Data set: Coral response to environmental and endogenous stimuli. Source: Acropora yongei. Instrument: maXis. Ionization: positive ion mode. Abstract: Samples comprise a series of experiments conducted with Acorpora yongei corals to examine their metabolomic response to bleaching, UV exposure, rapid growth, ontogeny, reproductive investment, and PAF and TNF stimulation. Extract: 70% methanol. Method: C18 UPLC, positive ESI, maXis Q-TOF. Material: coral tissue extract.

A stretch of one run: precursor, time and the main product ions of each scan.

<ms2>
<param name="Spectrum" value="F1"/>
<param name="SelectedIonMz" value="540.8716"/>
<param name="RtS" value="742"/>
<mz_values>129.988 130.999 132.987 135.004 136.009 158.968 197.975 200.955 226.951 265.967 269.309 270.970 283.288 298.924 330.840 339.154 398.884 407.118</mz_values>
<intensity_values>0.115 0.108 0.100 0.203 0.108 0.112 0.117 1.000 0.176 0.104 0.098 0.098 0.104 0.145 0.098 0.127 0.098 0.125</intensity_values>
</ms2>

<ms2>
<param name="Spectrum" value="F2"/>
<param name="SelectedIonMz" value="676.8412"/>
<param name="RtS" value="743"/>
<mz_values>90.975 129.991 158.967 200.952 226.950 265.965 267.968 268.948 270.978 287.132 336.934 338.951 379.917 380.922 404.915 406.924 447.904 480.369</mz_values>
<intensity_values>0.108 0.111 0.314 1.000 0.798 0.226 0.108 0.124 0.150 0.108 0.304 0.121 0.128 0.111 0.282 0.115 0.115 0.139</intensity_values>
</ms2>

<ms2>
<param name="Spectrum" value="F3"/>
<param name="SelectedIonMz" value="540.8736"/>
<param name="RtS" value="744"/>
<mz_values>129.988 132.985 135.006 158.966 165.196 183.067 200.955 201.954 202.982 218.893 225.081 226.953 265.965 266.959 269.084 270.993 310.929 538.334</mz_values>
<intensity_values>0.314 0.160 0.195 0.336 0.108 0.133 1.000 0.192 0.135 0.100 0.130 0.192 0.249 0.154 0.154 0.138 0.146 0.114</intensity_values>
</ms2>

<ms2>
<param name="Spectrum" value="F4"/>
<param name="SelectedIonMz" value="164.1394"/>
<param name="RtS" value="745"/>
<mz_values>94.068 103.062 106.055 106.068 115.053 117.071 119.069 120.081 121.086 122.100 123.105 134.097 135.104 136.110 146.100 148.112 149.118 150.127</mz_values>
<intensity_values>0.076 0.077 0.074 0.079 0.080 0.080 0.089 0.356 0.077 0.065 0.065 0.684 1.000 0.317 0.086 0.205 0.221 0.064</intensity_values>
</ms2>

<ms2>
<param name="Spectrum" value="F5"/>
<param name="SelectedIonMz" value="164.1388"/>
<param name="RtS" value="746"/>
<mz_values>93.067 94.062 105.068 106.070 107.078 115.041 118.057 120.082 121.088 130.066 131.073 134.097 135.105 136.107 137.116 148.112 149.120 150.123</mz_values>
<intensity_values>0.057 0.060 0.054 0.056 0.061 0.060 0.056 0.369 0.165 0.076 0.050 0.689 1.000 0.236 0.078 0.124 0.178 0.057</intensity_values>
</ms2>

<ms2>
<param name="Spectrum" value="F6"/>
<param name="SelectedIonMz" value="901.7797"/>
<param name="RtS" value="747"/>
<mz_values>158.966 159.067 226.952 362.929 467.162 532.965 566.881 566.956 626.843 632.932 634.860 635.152 694.842 698.820 702.865 767.612 770.846 833.830</mz_values>
<intensity_values>0.300 0.159 1.000 0.199 0.211 0.168 0.462 0.187 0.312 0.162 0.205 0.159 0.156 0.180 0.293 0.171 0.183 0.217</intensity_values>
</ms2>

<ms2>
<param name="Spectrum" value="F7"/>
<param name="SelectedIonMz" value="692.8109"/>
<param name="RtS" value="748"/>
<mz_values>158.965 159.972 200.951 216.925 226.953 228.950 265.963 284.906 294.942 336.926 352.896 353.917 362.936 366.903 414.844 430.921 454.827 564.916</mz_values>
<intensity_values>0.383 0.199 0.312 0.452 1.000 0.171 0.290 0.268 0.174 0.408 0.234 0.265 0.439 0.262 0.209 0.190 0.165 0.168</intensity_values>
</ms2>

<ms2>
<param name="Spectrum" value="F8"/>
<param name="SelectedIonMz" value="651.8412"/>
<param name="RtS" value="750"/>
<mz_values>158.964 174.955 175.951 200.958 210.991 226.956 242.924 243.943 255.949 268.938 336.228 336.922 378.922 379.155 430.910 449.192 462.859 649.440</mz_values>
<intensity_values>0.311 0.143 0.161 0.152 0.173 1.000 0.278 0.394 0.149 0.194 0.155 0.149 0.212 0.185 0.161 0.194 0.203 0.155</intensity_values>
</ms2>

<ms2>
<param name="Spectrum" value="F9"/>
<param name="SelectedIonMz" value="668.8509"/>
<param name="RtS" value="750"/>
<mz_values>158.968 226.952 227.963 239.962 262.104 265.965 270.987 294.932 326.892 333.208 352.893 362.923 363.937 378.917 430.101 430.914 538.880 601.460</mz_values>
<intensity_values>0.130 1.000 0.137 0.108 0.110 0.130 0.117 0.270 0.108 0.117 0.119 0.467 0.117 0.108 0.112 0.485 0.151 0.119</intensity_values>
</ms2>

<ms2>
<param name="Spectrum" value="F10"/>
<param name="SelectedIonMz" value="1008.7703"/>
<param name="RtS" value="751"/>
<mz_values>158.969 226.950 294.941 362.927 393.046 401.926 413.264 430.922 498.906 502.876 532.905 566.886 600.884 608.912 634.887 702.863 735.851 841.825</mz_values>
<intensity_values>0.216 1.000 0.157 0.263 0.132 0.129 0.151 0.165 0.258 0.134 0.157 0.148 0.154 0.140 0.179 0.171 0.154 0.134</intensity_values>
</ms2>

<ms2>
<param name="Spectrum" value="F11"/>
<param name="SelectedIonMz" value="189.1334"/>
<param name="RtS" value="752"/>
<mz_values>91.051 120.083 121.088 134.098 146.106 148.074 148.114 149.121 150.132 158.099 160.107 162.093 173.111 174.122 175.131 186.127 189.134</mz_values>
<intensity_values>0.078 0.082 0.066 0.229 0.098 0.152 0.116 1.000 0.098 0.054 0.136 0.084 0.134 0.142 0.104 0.066 0.168</intensity_values>
</ms2>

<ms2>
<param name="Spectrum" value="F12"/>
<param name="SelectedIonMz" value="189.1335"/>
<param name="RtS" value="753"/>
<mz_values>105.047 106.908 108.082 134.098 135.099 135.114 135.835 148.118 149.120 150.128 151.129 152.148 159.087 160.095 160.114 173.115 174.117 189.137</mz_values>
<intensity_values>0.177 0.098 0.168 1.000 0.153 0.174 0.107 0.180 0.199 0.171 0.110 0.119 0.214 0.101 0.131 0.287 0.162 0.159</intensity_values>
</ms2>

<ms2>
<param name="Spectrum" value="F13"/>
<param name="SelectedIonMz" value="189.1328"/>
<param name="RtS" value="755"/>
<mz_values>91.058 106.908 117.073 118.969 120.077 121.088 134.097 135.102 148.111 149.120 150.118 158.095 159.095 159.115 160.115 171.088 173.107 174.131</mz_values>
<intensity_values>0.093 0.117 0.135 0.114 0.142 0.107 1.000 0.126 0.147 0.665 0.124 0.100 0.114 0.130 0.114 0.100 0.187 0.100</intensity_values>
</ms2>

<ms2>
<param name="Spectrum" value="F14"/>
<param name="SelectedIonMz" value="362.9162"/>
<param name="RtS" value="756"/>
<mz_values>90.974 95.086 138.059 157.997 158.964 158.991 187.076 226.948 230.062 232.060 235.128 240.062 240.106 242.057 250.164 251.132 275.124 319.177</mz_values>
<intensity_values>0.154 0.168 0.174 0.091 1.000 0.122 0.125 0.353 0.242 0.134 0.120 0.308 0.103 0.185 0.131 0.103 0.137 0.057</intensity_values>
</ms2>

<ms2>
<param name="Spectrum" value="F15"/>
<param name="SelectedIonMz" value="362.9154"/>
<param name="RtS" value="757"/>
<mz_values>90.980 151.129 157.940 158.967 164.918 221.055 226.951 227.961 230.057 240.056 242.048 243.056 270.297 290.177 304.139 329.272 347.154 361.217</mz_values>
<intensity_values>0.125 0.112 0.104 1.000 0.094 0.192 0.120 0.117 0.164 0.135 0.096 0.132 0.143 0.125 0.109 0.135 0.107 0.125</intensity_values>
</ms2>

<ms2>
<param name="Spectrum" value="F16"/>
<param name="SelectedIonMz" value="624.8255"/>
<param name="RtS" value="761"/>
<mz_values>135.001 158.964 200.953 216.922 217.947 218.920 226.954 263.124 272.908 276.950 292.170 336.931 359.260 407.207 420.853 430.913 434.888 503.874</mz_values>
<intensity_values>0.170 0.361 0.284 0.304 0.170 0.260 1.000 0.155 0.143 0.140 0.146 0.260 0.200 0.155 0.191 0.227 0.158 0.143</intensity_values>
</ms2>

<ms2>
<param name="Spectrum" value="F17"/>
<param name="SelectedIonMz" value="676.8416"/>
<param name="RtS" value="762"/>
<mz_values>135.054 165.008 200.956 226.954 238.839 265.977 336.928 391.341 403.141 404.918 405.923 406.963 430.913 472.900 498.909 540.880 634.868 655.054</mz_values>
<intensity_values>0.181 0.166 0.490 1.000 0.198 0.166 0.869 0.219 0.201 0.601 0.204 0.175 0.198 0.248 0.224 0.283 0.181 0.178</intensity_values>
</ms2>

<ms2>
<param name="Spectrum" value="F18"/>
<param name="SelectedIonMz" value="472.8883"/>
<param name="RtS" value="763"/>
<mz_values>107.972 129.989 132.987 135.005 197.975 200.953 200.980 203.028 203.084 226.951 235.118 265.960 266.974 268.934 270.976 302.911 471.324 471.356</mz_values>
<intensity_values>0.177 0.148 0.377 0.358 0.142 1.000 0.129 0.161 0.165 0.352 0.168 0.158 0.152 0.132 0.494 0.203 0.200 0.203</intensity_values>
</ms2>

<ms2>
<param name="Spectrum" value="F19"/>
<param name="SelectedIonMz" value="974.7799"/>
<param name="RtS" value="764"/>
<mz_values>90.975 226.953 244.980 294.939 347.006 362.925 364.925 430.918 498.904 499.920 566.897 567.898 634.880 677.877 702.867 703.847 770.857 838.841</mz_values>
<intensity_values>0.138 0.632 0.149 0.346 0.123 0.284 0.136 1.000 0.396 0.107 0.591 0.116 0.313 0.142 0.311 0.140 0.252 0.127</intensity_values>
</ms2>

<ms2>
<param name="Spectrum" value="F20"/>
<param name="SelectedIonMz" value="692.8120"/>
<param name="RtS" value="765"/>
<mz_values>158.965 200.955 218.923 226.956 283.977 296.997 326.322 336.926 339.067 352.898 353.921 366.894 395.903 420.889 422.882 434.908 472.903 690.161</mz_values>
<intensity_values>0.252 0.314 0.333 1.000 0.177 0.173 0.173 0.196 0.180 0.382 0.190 0.173 0.173 0.317 0.190 0.261 0.183 0.212</intensity_values>
</ms2>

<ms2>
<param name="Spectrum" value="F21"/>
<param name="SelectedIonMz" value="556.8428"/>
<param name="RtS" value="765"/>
<mz_values>148.116 156.994 158.837 216.924 218.921 224.033 226.953 227.946 230.931 263.128 298.925 299.916 420.871 488.396 491.382 525.336 553.871 554.375</mz_values>
<intensity_values>0.121 0.152 0.157 0.214 0.297 0.147 1.000 0.131 0.135 0.150 0.152 0.116 0.138 0.128 0.147 0.114 0.133 0.157</intensity_values>
</ms2>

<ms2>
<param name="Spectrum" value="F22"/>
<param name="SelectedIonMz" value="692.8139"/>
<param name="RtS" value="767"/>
<mz_values>135.065 140.962 158.967 200.953 216.921 226.953 227.954 228.958 294.942 311.294 352.897 353.907 362.924 404.909 430.924 447.344 637.556 690.161</mz_values>
<intensity_values>0.139 0.161 0.221 0.399 0.306 1.000 0.137 0.260 0.139 0.137 0.284 0.145 0.276 0.153 0.312 0.164 0.188 0.158</intensity_values>
</ms2>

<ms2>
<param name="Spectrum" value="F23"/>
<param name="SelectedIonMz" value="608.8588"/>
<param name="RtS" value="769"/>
<mz_values>90.979 129.988 135.001 158.965 200.954 201.967 226.950 265.963 270.971 293.140 300.850 338.959 362.242 402.215 573.349 606.426 606.892 607.305</mz_values>
<intensity_values>0.103 0.155 0.095 0.095 1.000 0.103 0.458 0.129 0.137 0.091 0.093 0.087 0.118 0.100 0.096 0.093 0.085 0.090</intensity_values>
</ms2>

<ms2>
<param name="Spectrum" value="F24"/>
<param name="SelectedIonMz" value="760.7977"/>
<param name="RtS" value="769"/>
<mz_values>200.943 216.921 226.954 227.961 265.966 270.967 276.930 351.035 352.900 362.925 401.218 404.913 406.966 420.887 421.895 430.915 566.881 634.896</mz_values>
<intensity_values>0.192 0.199 1.000 0.202 0.335 0.186 0.186 0.189 0.345 0.844 0.222 0.186 0.189 0.251 0.199 0.772 0.264 0.192</intensity_values>
</ms2>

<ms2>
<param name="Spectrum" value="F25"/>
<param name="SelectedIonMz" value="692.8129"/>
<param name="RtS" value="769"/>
<mz_values>158.964 200.950 201.957 216.925 218.926 226.953 228.963 265.957 294.942 304.968 336.935 352.900 362.929 369.199 420.881 430.928 433.149 691.183</mz_values>
<intensity_values>0.386 0.246 0.123 0.180 0.221 1.000 0.123 0.125 0.120 0.115 0.311 0.434 0.135 0.128 0.198 0.148 0.158 0.130</intensity_values>
</ms2>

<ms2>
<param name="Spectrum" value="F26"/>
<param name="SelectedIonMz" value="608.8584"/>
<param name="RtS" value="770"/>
<mz_values>135.003 158.962 198.970 200.858 200.953 203.070 216.928 226.955 243.943 266.089 267.966 268.941 270.979 351.191 362.935 509.243 568.450 573.777</mz_values>
<intensity_values>0.082 0.236 0.106 0.082 1.000 0.101 0.096 0.149 0.095 0.087 0.128 0.088 0.114 0.087 0.116 0.082 0.080 0.079</intensity_values>
</ms2>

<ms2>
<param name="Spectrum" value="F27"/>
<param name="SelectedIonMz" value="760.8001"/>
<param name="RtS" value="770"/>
<mz_values>181.080 195.098 200.947 226.953 227.966 236.179 296.951 336.926 355.062 362.919 420.888 421.894 422.889 422.937 488.857 556.848 634.857 682.789</mz_values>
<intensity_values>0.146 0.152 0.184 1.000 0.134 0.111 0.127 0.173 0.117 0.257 0.192 0.131 0.111 0.123 0.177 0.113 0.117 0.123</intensity_values>
</ms2>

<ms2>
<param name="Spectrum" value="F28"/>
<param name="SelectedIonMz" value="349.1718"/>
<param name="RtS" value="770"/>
<mz_values>136.071 136.104 158.964 165.161 219.056 230.064 293.136 293.167 304.186 311.122 331.178 334.245 336.180</mz_values>
<intensity_values>1.000 0.630 0.726 0.562 0.493 0.945 0.644 0.617 0.219 0.603 0.521 0.822 0.657</intensity_values>
</ms2>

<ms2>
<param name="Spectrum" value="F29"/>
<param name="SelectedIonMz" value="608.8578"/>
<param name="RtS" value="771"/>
<mz_values>144.005 200.954 201.979 226.952 249.111 249.149 265.970 268.963 270.982 310.929 336.925 337.937 362.930 366.195 398.308 404.920 489.357 605.411</mz_values>
<intensity_values>0.113 1.000 0.143 0.600 0.127 0.099 0.324 0.284 0.105 0.123 0.175 0.099 0.115 0.133 0.123 0.245 0.103 0.125</intensity_values>
</ms2>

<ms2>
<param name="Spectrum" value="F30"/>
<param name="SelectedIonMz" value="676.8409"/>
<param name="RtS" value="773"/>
<mz_values>135.008 158.963 177.117 200.953 226.952 265.963 270.976 336.928 362.918 363.925 404.915 420.880 472.902 477.385 498.930 511.918 583.888 611.315</mz_values>
<intensity_values>0.191 0.272 0.235 0.735 0.711 0.507 0.523 1.000 0.221 0.178 0.467 0.205 0.406 0.181 0.195 0.245 0.185 0.198</intensity_values>
</ms2>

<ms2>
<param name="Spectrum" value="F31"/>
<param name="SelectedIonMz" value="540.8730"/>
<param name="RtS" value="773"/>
<mz_values>129.980 132.985 134.017 135.003 158.964 197.972 200.953 200.985 215.097 226.949 234.043 251.119 265.969 268.973 270.984 307.164 448.861 485.366</mz_values>
<intensity_values>0.115 0.112 0.131 0.094 0.176 0.110 1.000 0.100 0.108 0.321 0.121 0.127 0.104 0.100 0.090 0.119 0.096 0.102</intensity_values>
</ms2>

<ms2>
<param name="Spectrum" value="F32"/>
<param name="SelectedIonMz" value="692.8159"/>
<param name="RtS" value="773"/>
<mz_values>158.966 216.927 220.085 226.951 228.955 243.946 285.930 287.976 336.933 352.899 354.900 362.931 422.871 479.109 555.363 648.482 690.499 690.647</mz_values>
<intensity_values>0.275 1.000 0.202 0.902 0.230 0.163 0.143 0.171 0.292 0.360 0.242 0.413 0.146 0.174 0.177 0.143 0.163 0.222</intensity_values>
</ms2>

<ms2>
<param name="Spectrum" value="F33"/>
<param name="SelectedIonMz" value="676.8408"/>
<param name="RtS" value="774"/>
<mz_values>158.965 200.950 226.949 247.129 265.963 268.992 270.978 336.930 337.925 381.310 404.916 430.914 469.935 472.900 474.942 498.902 537.918 541.881</mz_values>
<intensity_values>0.446 0.391 0.964 0.236 0.468 0.268 0.473 0.882 0.341 0.273 1.000 0.500 0.236 0.677 0.300 0.364 0.241 0.241</intensity_values>
</ms2>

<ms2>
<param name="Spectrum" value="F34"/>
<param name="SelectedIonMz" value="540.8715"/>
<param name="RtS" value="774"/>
<mz_values>109.033 129.986 130.986 132.985 135.000 158.965 200.952 226.948 243.948 263.120 296.323 296.991 353.203 362.924 367.182 434.884 450.181 537.812</mz_values>
<intensity_values>0.117 0.151 0.106 0.122 0.108 0.326 1.000 0.300 0.149 0.094 0.098 0.115 0.110 0.110 0.106 0.096 0.130 0.115</intensity_values>
</ms2>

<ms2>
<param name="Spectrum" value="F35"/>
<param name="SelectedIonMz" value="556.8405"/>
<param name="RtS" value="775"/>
<mz_values>135.049 150.979 158.964 193.126 200.951 216.922 217.051 226.951 226.984 227.959 230.929 242.917 330.883 338.899 411.881 419.207 554.363 554.400</mz_values>
<intensity_values>0.148 0.148 0.596 0.169 0.375 0.314 0.172 1.000 0.140 0.145 0.308 0.195 0.148 0.157 0.163 0.172 0.157 0.180</intensity_values>
</ms2>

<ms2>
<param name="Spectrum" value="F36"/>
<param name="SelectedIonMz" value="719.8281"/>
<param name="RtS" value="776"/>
<mz_values>135.006 158.964 200.953 219.097 226.953 242.929 243.941 268.963 310.936 327.162 362.930 447.901 469.954 472.905 495.912 498.908 666.822 716.578</mz_values>
<intensity_values>0.194 0.264 0.170 0.170 1.000 0.509 0.251 0.179 0.215 0.170 0.182 0.173 0.242 0.327 0.221 0.170 0.215 0.188</intensity_values>
</ms2>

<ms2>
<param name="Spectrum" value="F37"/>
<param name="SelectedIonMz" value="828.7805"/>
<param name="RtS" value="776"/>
<mz_values>158.967 226.951 294.933 352.896 355.951 362.924 418.920 420.882 422.889 430.911 469.928 472.902 488.870 498.896 558.870 566.892 682.820 744.851</mz_values>
<intensity_values>0.172 1.000 0.206 0.384 0.194 0.231 0.219 0.366 0.253 0.288 0.175 0.284 0.203 0.181 0.178 0.203 0.387 0.347</intensity_values>
</ms2>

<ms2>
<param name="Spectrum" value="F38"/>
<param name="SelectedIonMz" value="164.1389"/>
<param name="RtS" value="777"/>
<mz_values>105.060 106.064 107.075 119.074 120.082 121.088 122.094 131.074 133.070 133.091 134.097 135.104 136.106 136.834 146.100 148.110 149.120 150.120</mz_values>
<intensity_values>0.046 0.062 0.052 0.049 0.172 0.105 0.042 0.047 0.022 0.049 0.645 1.000 0.100 0.043 0.035 0.134 0.196 0.057</intensity_values>
</ms2>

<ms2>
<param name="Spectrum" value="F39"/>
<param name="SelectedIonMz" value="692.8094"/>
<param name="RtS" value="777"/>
<mz_values>200.952 216.925 217.941 218.920 226.951 227.954 228.962 268.947 283.265 284.912 294.940 352.900 366.912 430.916 435.895 479.206 488.877 577.137</mz_values>
<intensity_values>0.187 0.375 0.106 0.123 1.000 0.096 0.096 0.098 0.121 0.102 0.121 0.147 0.113 0.123 0.092 0.119 0.106 0.115</intensity_values>
</ms2>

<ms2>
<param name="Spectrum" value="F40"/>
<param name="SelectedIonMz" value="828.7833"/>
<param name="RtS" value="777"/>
<mz_values>158.968 218.921 226.953 249.155 270.971 294.940 352.904 354.895 362.926 420.884 421.897 422.877 430.913 472.898 556.874 570.890 628.919 752.830</mz_values>
<intensity_values>0.198 0.192 1.000 0.220 0.201 0.351 0.240 0.470 0.457 0.633 0.268 0.192 0.249 0.284 0.230 0.252 0.240 0.246</intensity_values>
</ms2>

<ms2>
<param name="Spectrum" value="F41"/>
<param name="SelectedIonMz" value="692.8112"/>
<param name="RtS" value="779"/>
<mz_values>158.963 200.955 216.923 218.920 226.952 227.955 294.941 341.157 352.898 356.286 362.925 363.929 420.885 472.898 499.905 502.895 566.502 617.166</mz_values>
<intensity_values>0.546 0.207 0.307 0.219 1.000 0.165 0.269 0.157 0.314 0.150 0.454 0.145 0.190 0.197 0.207 0.145 0.170 0.145</intensity_values>
</ms2>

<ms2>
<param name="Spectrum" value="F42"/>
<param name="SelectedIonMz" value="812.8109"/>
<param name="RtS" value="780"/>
<mz_values>150.128 158.967 226.953 242.935 249.162 291.943 362.928 401.930 404.923 456.306 472.909 498.910 540.890 541.886 608.886 609.892 741.529 809.549</mz_values>
<intensity_values>0.358 0.549 1.000 0.198 0.252 0.188 0.645 0.249 0.263 0.198 0.239 0.222 0.297 0.184 0.454 0.188 0.195 0.222</intensity_values>
</ms2>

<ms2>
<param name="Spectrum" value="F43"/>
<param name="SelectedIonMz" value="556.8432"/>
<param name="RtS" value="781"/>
<mz_values>135.001 158.966 172.142 202.957 216.926 218.923 226.953 227.961 227.988 230.937 291.243 298.914 308.909 333.951 366.909 398.210 530.434 554.362</mz_values>
<intensity_values>0.191 0.273 0.150 0.144 0.347 0.453 1.000 0.156 0.203 0.188 0.153 0.259 0.188 0.150 0.147 0.171 0.144 0.197</intensity_values>
</ms2>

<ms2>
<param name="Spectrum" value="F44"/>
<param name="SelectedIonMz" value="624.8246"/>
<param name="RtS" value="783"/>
<mz_values>135.052 158.965 200.952 216.924 218.916 226.954 230.933 270.964 284.908 298.911 336.925 338.966 357.142 369.191 404.919 472.909 496.883 570.848</mz_values>
<intensity_values>0.076 0.089 0.185 0.253 0.117 1.000 0.076 0.069 0.072 0.070 0.107 0.076 0.085 0.077 0.126 0.092 0.079 0.076</intensity_values>
</ms2>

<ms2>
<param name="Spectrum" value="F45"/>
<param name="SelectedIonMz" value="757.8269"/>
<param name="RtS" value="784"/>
<mz_values>158.963 226.954 294.940 309.121 336.933 354.897 362.926 420.887 430.910 472.909 485.175 488.879 498.900 540.879 556.874 608.881 676.860 702.846</mz_values>
<intensity_values>0.395 1.000 0.353 0.218 0.201 0.260 0.329 0.533 0.567 0.336 0.197 0.516 0.522 0.197 0.225 0.197 0.266 0.211</intensity_values>
</ms2>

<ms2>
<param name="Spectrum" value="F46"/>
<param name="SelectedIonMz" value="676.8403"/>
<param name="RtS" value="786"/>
<mz_values>158.968 200.953 226.954 263.130 265.961 268.939 336.796 336.927 337.939 348.269 349.169 362.926 404.915 430.915 446.904 472.899 540.888 541.882</mz_values>
<intensity_values>0.119 0.432 0.324 0.117 0.119 0.113 0.111 1.000 0.158 0.148 0.115 0.365 0.875 0.260 0.166 0.430 0.125 0.123</intensity_values>
</ms2>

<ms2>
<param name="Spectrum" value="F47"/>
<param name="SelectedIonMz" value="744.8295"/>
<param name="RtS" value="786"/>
<mz_values>158.964 200.952 226.950 336.926 338.962 362.926 404.912 430.916 437.171 470.937 472.900 514.885 515.887 526.273 540.894 582.889 634.885 650.864</mz_values>
<intensity_values>0.143 0.388 0.446 1.000 0.129 0.199 0.292 0.113 0.083 0.094 0.149 0.100 0.096 0.085 0.116 0.106 0.089 0.118</intensity_values>
</ms2>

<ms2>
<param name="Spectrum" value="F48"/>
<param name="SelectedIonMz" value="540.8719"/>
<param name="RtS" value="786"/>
<mz_values>135.002 174.955 189.091 200.952 201.954 202.999 226.949 242.946 244.923 258.204 268.953 294.945 305.138 310.925 378.940 493.261 504.328 537.486</mz_values>
<intensity_values>0.134 0.071 0.091 1.000 0.072 0.064 0.300 0.063 0.072 0.063 0.075 0.070 0.070 0.080 0.080 0.074 0.107 0.078</intensity_values>
</ms2>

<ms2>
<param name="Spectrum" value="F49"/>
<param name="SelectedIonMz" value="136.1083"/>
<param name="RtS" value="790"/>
<mz_values>94.068 95.084 96.079 104.048 106.068 107.070 108.078 115.058 118.096 120.081 120.960 121.062 121.089 121.946 122.094 124.074 132.101 134.096</mz_values>
<intensity_values>0.069 0.034 0.063 0.052 0.137 0.061 0.078 0.077 0.055 0.337 0.041 0.051 1.000 0.034 0.120 0.058 0.033 0.327</intensity_values>
</ms2>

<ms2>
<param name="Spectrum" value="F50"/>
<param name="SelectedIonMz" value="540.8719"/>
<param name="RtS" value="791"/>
<mz_values>135.005 140.959 158.963 160.965 174.933 200.954 201.960 202.958 226.953 227.954 238.915 254.143 268.947 271.108 310.926 335.005 336.925 362.912</mz_values>
<intensity_values>0.052 0.050 0.179 0.059 0.079 1.000 0.076 0.045 0.154 0.054 0.069 0.049 0.056 0.052 0.079 0.045 0.064 0.050</intensity_values>
</ms2>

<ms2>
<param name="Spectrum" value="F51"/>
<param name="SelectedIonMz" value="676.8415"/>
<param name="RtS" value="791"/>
<mz_values>158.967 159.968 200.953 201.953 226.951 265.969 270.972 294.938 336.925 337.928 338.924 362.932 379.933 404.913 406.901 430.913 551.790 594.821</mz_values>
<intensity_values>0.278 0.096 1.000 0.140 0.465 0.099 0.116 0.102 0.923 0.152 0.100 0.141 0.097 0.162 0.113 0.133 0.100 0.097</intensity_values>
</ms2>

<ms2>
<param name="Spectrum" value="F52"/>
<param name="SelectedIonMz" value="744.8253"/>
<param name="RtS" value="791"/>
<mz_values>158.962 200.953 201.953 226.954 227.965 294.935 304.898 336.928 338.933 362.924 363.921 404.916 430.921 460.886 472.901 492.885 498.906 509.925</mz_values>
<intensity_values>0.288 0.403 0.172 0.874 0.137 0.157 0.133 1.000 0.140 0.124 0.140 0.743 0.165 0.124 0.230 0.124 0.165 0.124</intensity_values>
</ms2>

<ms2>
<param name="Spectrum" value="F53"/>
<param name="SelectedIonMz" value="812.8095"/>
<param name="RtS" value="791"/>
<mz_values>108.948 158.967 226.953 242.926 336.936 404.923 405.932 430.908 446.874 472.901 498.894 499.922 540.890 541.887 608.878 676.857 676.956 678.899</mz_values>
<intensity_values>0.166 0.448 1.000 0.292 0.209 0.264 0.181 0.460 0.175 0.678 0.181 0.169 0.647 0.215 0.448 0.172 0.199 0.181</intensity_values>
</ms2>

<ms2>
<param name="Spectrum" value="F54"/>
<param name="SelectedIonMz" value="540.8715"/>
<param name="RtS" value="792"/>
<mz_values>153.053 158.965 200.952 204.960 226.954 242.937 248.885 260.895 292.891 293.150 304.914 306.894 334.842 336.921 345.893 404.876 406.857 446.882</mz_values>
<intensity_values>0.074 0.136 1.000 0.074 0.246 0.087 0.078 0.078 0.082 0.074 0.083 0.077 0.082 0.074 0.077 0.083 0.085 0.085</intensity_values>
</ms2>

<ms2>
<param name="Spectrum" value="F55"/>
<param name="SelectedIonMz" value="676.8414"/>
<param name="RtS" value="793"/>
<mz_values>131.048 174.949 200.953 226.951 227.957 268.941 270.978 288.925 325.193 326.892 336.929 362.933 372.924 424.905 495.841 502.810 520.846 560.318</mz_values>
<intensity_values>0.148 0.117 1.000 0.827 0.213 0.123 0.132 0.200 0.135 0.126 0.628 0.117 0.126 0.117 0.130 0.123 0.128 0.128</intensity_values>
</ms2>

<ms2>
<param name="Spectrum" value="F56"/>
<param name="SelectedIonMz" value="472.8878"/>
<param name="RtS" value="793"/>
<mz_values>129.984 158.965 173.077 175.033 198.928 198.950 200.953 201.952 204.957 226.954 227.948 242.920 246.942 262.943 292.906 402.921 421.862 454.835</mz_values>
<intensity_values>0.145 0.142 0.167 0.170 0.205 0.173 1.000 0.164 0.186 0.240 0.202 0.224 0.145 0.145 0.148 0.167 0.142 0.139</intensity_values>
</ms2>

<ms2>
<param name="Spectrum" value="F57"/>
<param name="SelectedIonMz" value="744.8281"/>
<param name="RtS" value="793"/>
<mz_values>158.964 200.953 226.952 227.959 228.962 266.909 288.929 289.932 320.858 336.928 337.922 378.909 386.169 404.915 407.355 424.875 430.920 583.898</mz_values>
<intensity_values>0.236 1.000 0.898 0.199 0.205 0.176 0.202 0.182 0.159 0.963 0.173 0.159 0.165 0.159 0.185 0.188 0.207 0.165</intensity_values>
</ms2>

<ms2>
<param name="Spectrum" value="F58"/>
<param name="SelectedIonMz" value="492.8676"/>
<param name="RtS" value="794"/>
<mz_values>107.087 200.957 216.946 220.936 221.939 226.950 254.937 271.898 274.943 278.894 280.895 288.922 290.878 310.894 314.844 340.866 398.836 460.224</mz_values>
<intensity_values>0.138 0.123 0.153 1.000 0.136 0.132 0.117 0.125 0.121 0.166 0.115 0.500 0.119 0.111 0.119 0.125 0.155 0.119</intensity_values>
</ms2>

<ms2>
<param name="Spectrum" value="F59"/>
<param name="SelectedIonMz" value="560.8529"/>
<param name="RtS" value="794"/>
<mz_values>158.974 220.936 221.943 226.950 270.925 288.927 289.924 355.981 362.946 404.888 409.209 418.879 435.197 445.209 460.869 467.868 480.867 559.329</mz_values>
<intensity_values>0.197 0.611 0.184 0.432 0.123 1.000 0.281 0.133 0.125 0.148 0.130 0.146 0.128 0.125 0.141 0.130 0.130 0.138</intensity_values>
</ms2>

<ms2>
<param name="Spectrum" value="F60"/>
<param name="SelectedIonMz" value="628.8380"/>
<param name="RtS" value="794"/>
<mz_values>125.061 200.951 220.938 226.954 262.924 288.925 289.925 292.915 306.935 327.890 330.909 350.200 356.910 418.891 444.907 475.844 586.831 596.838</mz_values>
<intensity_values>0.086 0.079 0.110 0.211 0.112 1.000 0.082 0.070 0.094 0.070 0.080 0.071 0.097 0.076 0.074 0.106 0.077 0.077</intensity_values>
</ms2>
